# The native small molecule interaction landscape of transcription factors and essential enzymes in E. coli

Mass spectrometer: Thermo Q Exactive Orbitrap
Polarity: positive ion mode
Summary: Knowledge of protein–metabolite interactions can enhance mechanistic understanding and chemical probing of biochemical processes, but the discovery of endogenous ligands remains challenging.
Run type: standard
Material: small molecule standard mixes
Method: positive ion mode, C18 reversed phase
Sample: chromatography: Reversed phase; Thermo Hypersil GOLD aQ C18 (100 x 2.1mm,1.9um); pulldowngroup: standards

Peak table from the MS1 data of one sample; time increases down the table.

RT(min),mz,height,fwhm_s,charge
1.24,234.952,2.9e5,112,-
1.24,383.866,2.4e5,93,-
1.24,510.785,2.3e5,59,-
1.24,338.900,1.6e5,95,-
1.24,228.917,1.3e5,69,-
1.24,244.949,1.3e5,54,-
1.24,258.964,1.3e5,81,-
1.24,395.850,1.1e5,80,-
1.24,357.900,8.4e4,41,-
1.24,239.947,7.6e4,23,-
1.24,228.923,6.0e4,58,-
1.24,400.877,6.0e4,32,-
1.24,560.767,5.9e4,58,-
1.24,276.880,5.5e4,38,-
1.24,244.936,4.9e4,51,-
1.24,410.831,3.7e4,26,-
1.25,295.892,2.9e5,96,-
1.25,412.827,2.0e5,84,-
1.25,259.909,2.0e5,38,-
1.25,413.890,1.8e5,58,1
1.25,512.752,1.5e5,80,-
1.25,266.974,1.3e5,57,-
1.25,253.881,1.2e5,85,-
1.25,226.928,1.1e5,82,-
1.25,196.920,9.8e4,96,-
1.25,438.826,9.5e4,90,-
1.25,369.850,9.1e4,65,-
1.25,228.941,8.2e4,68,-
1.25,354.848,5.7e4,72,-
1.25,247.863,5.4e4,63,-
1.25,251.915,4.8e4,21,-
1.25,228.233,4.3e4,60,-
1.27,227.939,7.8e4,75,-
1.27,452.844,5.5e4,49,-
1.27,265.885,4.6e4,13,-
1.27,441.780,4.2e4,42,-
1.27,275.896,4.1e4,39,-
1.29,266.938,3.3e5,131,-
1.29,366.896,1.6e5,86,-
1.29,214.931,5.4e4,64,-
1.29,274.386,4.7e4,14,-
1.29,225.960,4.5e4,9,-
1.29,199.985,4.0e4,26,-
1.30,181.061,3.1e5,6,-
1.32,191.001,1.8e5,153,-
1.32,179.880,1.5e5,145,-
1.32,424.777,1.3e5,99,-
1.32,430.793,6.6e4,80,-
1.32,371.861,4.4e4,46,-
1.32,325.859,3.5e4,8,-
1.35,426.799,4.8e4,62,-
1.37,242.939,3.9e4,63,-
1.38,444.798,1.5e5,94,-
1.38,177.957,6.2e4,92,-
1.38,251.887,3.6e4,4,-
1.40,393.851,9.2e4,94,-
1.40,480.768,7.4e4,81,-
1.40,453.774,6.2e4,66,-
1.40,469.775,6.0e4,62,-
1.42,159.013,2.2e5,141,-
1.42,168.925,7.1e4,107,-
1.42,232.950,3.4e4,10,-
1.42,501.746,3.3e4,11,-
1.42,318.906,3.1e4,16,-
1.42,303.896,3.1e4,8,-
1.43,350.852,2.1e5,118,-
1.43,183.912,4.8e4,82,-
1.43,249.967,4.0e4,50,-
1.43,424.832,3.5e4,8,-
1.45,418.868,3.4e4,24,-
1.45,235.049,3.2e4,12,-
1.46,162.878,1.3e5,139,-
1.46,194.118,8.1e4,134,-
1.46,400.801,7.2e4,89,-
1.46,284.885,4.9e4,23,-
1.46,336.902,4.3e4,51,-
1.46,231.040,3.8e4,46,-
1.46,235.871,3.2e4,9,-
1.48,482.832,1.1e5,94,-
1.48,217.954,5.4e4,82,-
1.50,381.801,1.8e5,92,-
1.50,204.016,8.5e4,124,-
1.50,281.887,6.6e4,88,-
1.51,401.822,6.6e4,84,-
1.53,197.891,1.7e5,139,-
1.53,210.099,7.0e4,5,-
1.53,384.904,5.4e4,76,-
1.53,220.956,3.5e4,16,-
1.53,237.980,3.4e4,6,-
1.55,324.853,1.4e5,114,-
1.55,220.884,3.7e4,37,-
1.58,383.812,2.5e5,95,-
1.58,349.812,5.6e4,135,-
1.58,164.970,4.5e4,38,-
1.60,222.149,1.8e5,7,-
1.60,274.910,1.6e5,106,-
1.60,337.902,3.6e4,41,-
1.61,336.942,3.3e4,32,-
1.61,454.869,3.3e4,15,-
1.61,305.898,2.9e4,10,-
1.61,396.855,2.6e4,6,-
1.63,207.045,2.4e5,6,-
1.63,221.024,1.4e5,6,-
1.63,312.889,1.2e5,118,-
1.63,350.910,8.0e4,5,-
1.65,284.885,5.0e4,39,-
1.65,293.897,3.1e4,13,-
1.66,199.944,2.8e4,8,-
1.68,246.218,1.3e5,56,-
1.68,502.755,6.3e4,91,-
1.68,496.713,4.4e4,59,-
1.68,413.785,3.5e4,6,-
1.68,193.065,3.1e4,12,-
1.68,261.006,2.6e4,10,-
1.69,308.904,9.5e4,33,-
1.69,261.132,4.0e4,6,-
1.69,188.985,3.8e4,43,-
1.69,204.020,3.2e4,39,-
1.69,246.938,3.2e4,11,-
1.71,192.979,3.8e4,8,-
1.71,410.830,3.6e4,28,-
1.71,373.869,3.2e4,12,-
1.73,286.891,4.4e4,60,-
1.73,341.915,3.9e4,39,-
1.73,356.836,3.2e4,9,-
1.73,364.791,2.5e4,10,-
1.74,218.995,7.9e4,126,-
1.74,342.819,6.3e4,91,-
1.74,205.013,4.7e4,53,-
1.74,191.050,4.2e4,51,-
1.74,203.049,3.6e4,32,-
1.76,318.919,3.9e4,30,-
1.76,225.132,3.0e4,15,-
1.78,301.933,4.9e4,74,-
1.78,355.914,3.5e4,39,-
1.78,216.941,3.4e4,12,-
1.78,552.698,3.2e4,17,-
1.79,236.878,2.7e5,157,-
1.79,235.871,2.9e4,14,-
1.81,266.873,8.1e4,140,-
1.81,386.821,5.0e4,36,-
1.81,282.913,4.0e4,52,-
1.83,363.790,2.6e5,122,-
1.83,327.864,1.6e5,113,-
1.84,320.899,2.9e4,27,-
1.84,231.031,2.7e4,6,-
1.86,300.909,8.2e4,97,-
1.86,356.909,6.5e4,67,-
1.86,249.904,3.5e4,32,-
1.86,370.895,3.2e4,19,-
1.86,199.985,2.9e4,10,-
1.88,239.944,4.8e4,24,-
1.88,182.977,3.7e4,30,-
1.88,382.824,3.5e4,34,-
1.88,481.726,3.1e4,8,-
1.88,460.842,2.6e4,13,-
1.89,384.819,2.4e5,111,-
1.89,180.888,1.9e5,113,-
1.89,210.948,1.6e5,142,-
1.89,284.886,5.9e4,31,-
1.89,182.953,5.1e4,75,-
1.89,386.883,4.1e4,42,-
1.89,173.078,3.4e4,9,-
1.89,363.827,3.2e4,22,-
1.89,464.793,3.1e4,19,-
1.89,426.843,3.0e4,9,-
1.89,294.932,2.6e4,7,-
1.91,239.946,9.4e4,49,-
1.91,195.876,7.9e4,151,-
1.91,422.804,4.3e4,45,-
1.91,468.785,3.4e4,19,-
1.93,283.885,1.2e5,123,-
1.93,495.742,4.4e4,43,-
1.93,168.042,4.2e4,4,-
1.93,355.871,3.3e4,11,-
1.93,332.857,2.8e4,14,-
1.93,261.006,2.7e4,9,-
1.95,254.889,1.9e5,118,-
1.95,353.035,1.8e5,4,-
1.95,391.916,1.1e5,8,-
1.95,308.936,9.5e4,158,-
1.95,458.814,7.9e4,64,-
1.95,225.993,6.6e4,5,-
1.95,245.985,3.9e4,4,-
1.95,272.866,3.0e4,15,-
1.96,268.869,3.8e4,49,-
1.96,241.955,3.4e4,27,-
1.96,158.958,3.0e4,15,-
1.98,240.938,1.0e5,87,-
1.98,178.050,9.0e4,13,-
1.98,302.820,5.0e4,65,-
1.98,207.876,4.0e4,59,-
2.00,280.888,3.1e5,142,-
2.00,274.898,2.2e5,160,-
2.00,258.902,1.7e5,143,-
2.00,201.865,1.4e5,159,-
2.00,316.797,6.3e4,89,-
2.00,231.970,5.8e4,110,-
2.00,252.894,5.7e4,117,-
2.00,347.818,4.7e4,59,-
2.00,161.870,4.3e4,67,-
2.00,231.048,3.9e4,14,-
2.00,305.970,3.7e4,10,-
2.00,188.877,3.7e4,47,-
2.00,288.867,3.7e4,26,-
2.00,225.132,3.2e4,11,-
2.00,322.951,3.2e4,7,-
2.00,297.902,2.8e4,9,-
2.01,362.872,2.3e5,131,-
2.01,402.830,9.0e4,71,-
2.01,210.092,6.9e4,4,-
2.01,165.015,6.4e4,125,-
2.01,370.924,5.9e4,49,-
2.01,219.876,4.7e4,61,-
2.01,380.882,4.2e4,50,-
2.01,182.941,3.4e4,46,-
2.01,316.856,3.2e4,25,-
2.01,374.823,3.2e4,13,-
2.01,251.176,2.8e4,8,-
2.01,159.969,2.8e4,8,-
2.03,344.861,5.9e4,101,-
2.03,274.949,3.4e4,32,-
2.03,366.836,3.2e4,22,-
2.03,380.829,2.8e4,13,-
2.05,366.809,6.4e4,114,-
2.05,334.877,5.2e4,56,-
2.05,259.887,4.4e4,36,-
2.05,368.860,4.0e4,47,-
2.05,272.917,3.2e4,25,-
2.06,178.964,3.2e5,161,-
2.06,336.803,1.2e5,68,-
2.06,279.918,9.8e4,142,-
2.06,283.175,8.3e4,28,-
2.06,394.808,5.2e4,40,-
2.06,234.883,4.6e4,62,-
2.06,229.013,4.0e4,15,-
2.06,311.167,3.9e4,39,-
2.06,235.049,3.6e4,33,-
2.06,416.791,3.6e4,16,-
2.06,228.946,2.6e4,11,-
2.08,318.793,2.7e5,145,-
2.08,226.894,1.8e5,105,-
2.08,352.914,6.5e4,83,-
2.08,346.913,4.2e4,33,-
2.08,350.820,4.1e4,31,-
2.08,243.008,3.5e4,23,-
2.08,246.939,3.3e4,12,-
2.08,426.843,3.0e4,9,-
2.08,526.767,2.9e4,12,-
2.10,206.888,7.0e4,136,-
2.10,220.906,5.1e4,66,-
2.10,438.793,4.6e4,43,-
2.10,326.848,3.6e4,45,-
2.10,385.820,3.5e4,22,-
2.10,280.954,3.1e4,25,-
2.10,327.906,2.9e4,13,-
2.10,294.932,2.7e4,6,-
2.11,268.934,3.2e5,108,-
2.11,277.991,1.9e5,6,-
2.11,266.911,1.5e5,168,-
2.11,337.025,1.3e5,4,-
2.11,466.788,1.3e5,60,-
2.11,279.989,9.3e4,5,-
2.11,267.938,9.2e4,99,-
2.11,250.933,7.6e4,156,-
2.11,217.988,5.4e4,5,-
2.11,230.223,5.3e4,72,-
2.11,203.001,4.2e4,43,-
2.11,338.869,3.9e4,33,-
2.11,312.861,3.2e4,19,-
2.11,378.813,3.1e4,8,-
2.11,200.952,2.7e4,8,-
2.13,366.864,1.1e5,94,-
2.13,198.854,6.1e4,138,-
2.13,441.298,4.1e4,35,-
2.13,364.866,3.7e4,33,-
2.15,196.883,4.1e4,42,-
2.15,273.042,3.7e4,13,-
2.17,169.046,1.3e5,98,-
2.18,280.994,3.7e4,25,-
2.18,342.917,3.2e4,20,-
2.20,374.959,3.0e5,5,-
2.20,321.022,2.8e5,5,-
2.20,456.874,2.6e5,5,-
2.20,239.013,2.2e5,5,-
2.20,370.937,2.1e5,5,-
2.20,384.915,1.8e5,4,-
2.20,301.001,1.5e5,4,-
2.20,229.029,1.4e5,25,-
2.20,446.914,1.2e5,4,-
2.20,307.006,1.1e5,6,-
2.20,289.050,1.1e5,4,-
2.20,226.964,8.2e4,4,-
2.22,225.007,3.4e5,5,-
2.22,391.012,2.9e5,4,-
2.22,287.022,2.9e5,5,-
2.22,406.931,2.8e5,5,-
2.22,268.975,2.4e5,5,-
2.22,211.018,2.3e5,6,-
2.22,275.071,2.3e5,5,-
2.22,373.001,2.3e5,5,-
2.22,339.033,2.0e5,4,-
2.22,400.926,2.0e5,5,-
2.22,286.014,1.8e5,4,-
2.22,271.998,1.8e5,5,-
2.22,257.033,1.5e5,5,-
2.22,289.032,1.5e5,4,-
2.22,275.034,1.4e5,4,-
2.22,388.975,1.3e5,4,-
2.22,257.024,1.3e5,5,-
2.22,388.996,1.1e5,5,-
2.22,258.990,1.0e5,5,-
2.22,374.997,9.8e4,4,-
2.22,236.985,8.5e4,4,-
2.22,352.927,8.0e4,4,-
2.22,390.971,8.0e4,6,-
2.22,225.034,5.2e4,15,-
2.22,239.972,4.3e4,12,-
2.23,377.081,2.4e5,3,-
2.23,206.974,1.9e5,6,-
2.23,363.066,1.4e5,4,-
2.25,305.027,3.5e5,5,-
2.25,250.984,3.3e5,4,-
2.25,227.050,3.3e5,5,-
2.25,390.936,2.8e5,5,-
2.25,361.087,2.7e5,4,-
2.25,208.990,2.7e5,7,-
2.25,440.879,2.4e5,5,-
2.25,336.932,2.4e5,5,-
2.25,192.958,2.4e5,5,-
2.25,340.954,2.0e5,5,-
2.25,234.969,1.9e5,5,-
2.25,259.040,1.9e5,5,-
2.25,178.979,1.8e5,5,-
2.25,273.980,1.8e5,16,-
2.25,228.980,1.8e5,5,-
2.25,195.023,1.8e5,5,-
2.25,223.018,1.6e5,5,-
2.25,456.923,1.6e5,5,-
2.25,368.919,1.6e5,5,-
2.25,302.999,1.6e5,5,-
2.25,384.931,1.6e5,5,-
2.25,342.991,1.5e5,5,-
2.25,428.928,1.5e5,5,-
2.25,194.997,1.4e5,4,-
2.25,326.975,1.4e5,5,-
2.25,270.019,1.4e5,5,-
2.25,354.943,1.3e5,5,-
2.25,329.003,1.3e5,5,-
2.25,227.023,1.3e5,5,-
2.25,284.988,1.2e5,6,-
2.25,323.038,1.1e5,5,-
2.25,343.019,1.0e5,5,-
2.25,359.002,1.0e5,5,-
2.25,241.987,9.9e4,4,-
2.25,414.912,9.9e4,5,-
2.25,180.995,9.7e4,4,-
2.25,350.910,9.3e4,5,-
2.25,259.021,8.7e4,4,-
2.25,379.011,8.4e4,4,-
2.25,287.071,7.0e4,4,-
2.25,460.900,6.9e4,4,-
2.25,167.029,6.5e4,4,-
2.25,194.974,6.4e4,10,-
2.25,442.907,6.0e4,7,-
2.25,404.952,6.0e4,4,-
2.25,197.039,4.8e4,6,-
2.25,283.027,4.3e4,15,-
2.27,220.953,3.4e5,6,-
2.27,256.975,3.2e5,5,-
2.27,338.889,3.1e5,5,-
2.27,257.011,3.0e5,5,-
2.27,213.007,2.8e5,5,-
2.27,291.011,2.5e5,5,-
2.27,358.965,2.0e5,5,-
2.27,241.001,2.0e5,6,-
2.27,270.972,1.8e5,5,-
2.27,376.921,1.8e5,5,-
2.27,344.949,1.8e5,5,-
2.27,340.927,1.8e5,4,-
2.27,238.964,1.8e5,16,-
2.27,290.160,1.6e5,11,-
2.27,426.863,1.6e5,5,-
2.27,256.003,1.5e5,4,-
2.27,309.022,1.4e5,4,-
2.27,227.013,1.3e5,6,-
2.27,354.904,9.1e4,4,-
2.27,326.938,8.7e4,17,-
2.27,373.939,8.2e4,4,-
2.27,358.986,8.0e4,6,-
2.27,374.911,7.9e4,4,-
2.27,446.885,7.1e4,4,-
2.27,432.923,6.8e4,5,-
2.27,288.983,6.8e4,4,-
2.27,190.964,6.5e4,188,-
2.27,328.975,6.2e4,4,-
2.27,239.945,6.1e4,22,-
2.27,160.076,5.1e4,16,-
2.27,229.990,4.1e4,10,-
2.28,327.202,7.1e4,21,-
